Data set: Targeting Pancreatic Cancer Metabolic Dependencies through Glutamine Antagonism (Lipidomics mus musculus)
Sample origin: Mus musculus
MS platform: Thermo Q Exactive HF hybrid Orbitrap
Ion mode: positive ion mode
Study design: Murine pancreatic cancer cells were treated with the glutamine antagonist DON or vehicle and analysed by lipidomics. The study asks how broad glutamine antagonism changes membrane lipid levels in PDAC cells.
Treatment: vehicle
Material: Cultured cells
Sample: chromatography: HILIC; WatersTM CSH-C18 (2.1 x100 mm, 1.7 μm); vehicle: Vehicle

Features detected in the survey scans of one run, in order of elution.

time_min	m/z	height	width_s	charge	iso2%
19.51	470.8128	1.8e4	11	-	-
19.51	462.8566	1.6e4	17	-	-
19.51	466.8660	1.6e4	10	-	-
19.51	512.7654	1.6e4	10	-	-
19.51	577.8041	1.5e4	10	-	-
19.51	376.9621	1.4e4	9	-	-
19.51	487.8397	1.4e4	12	-	-
19.51	372.9911	1.3e4	8	-	-
19.53	423.8480	1.0e5	12	-	-
19.53	421.8533	7.5e4	12	-	-
19.53	364.9258	4.7e4	17	-	-
19.53	420.8971	4.5e4	12	-	-
19.53	417.8576	4.4e4	12	1	-
19.53	567.8199	3.5e4	12	-	-
19.53	437.8639	3.4e4	12	-	-
19.53	406.9730	3.3e4	20	-	-
19.53	411.8322	3.0e4	12	-	-
19.53	404.8405	2.6e4	13	-	-
19.53	460.8782	2.5e4	13	-	-
19.53	593.8510	2.4e4	12	-	-
19.53	466.9029	2.4e4	15	-	-
19.53	425.8483	2.2e4	12	-	-
19.53	524.7818	1.9e4	12	-	-
19.53	536.8024	1.9e4	13	-	-
19.53	363.9543	1.8e4	12	-	-
19.53	350.9467	1.8e4	15	-	-
19.53	377.8530	1.8e4	12	-	-
19.53	383.8897	1.7e4	12	-	-
19.53	498.8446	1.6e4	10	-	-
19.53	365.9704	1.5e4	12	-	-
19.53	375.9544	1.5e4	12	-	-
19.53	484.8289	1.5e4	12	-	-
19.53	392.9576	1.3e4	19	-	-
19.55	407.0094	1.6e5	21	1	-
19.55	388.9860	8.9e4	15	-	-
19.55	464.9084	6.4e4	17	-	-
19.55	389.0225	5.8e4	15	-	-
19.55	449.8946	4.1e4	16	-	-
19.55	405.0138	2.2e4	20	-	-
19.55	438.8715	1.8e4	15	-	-
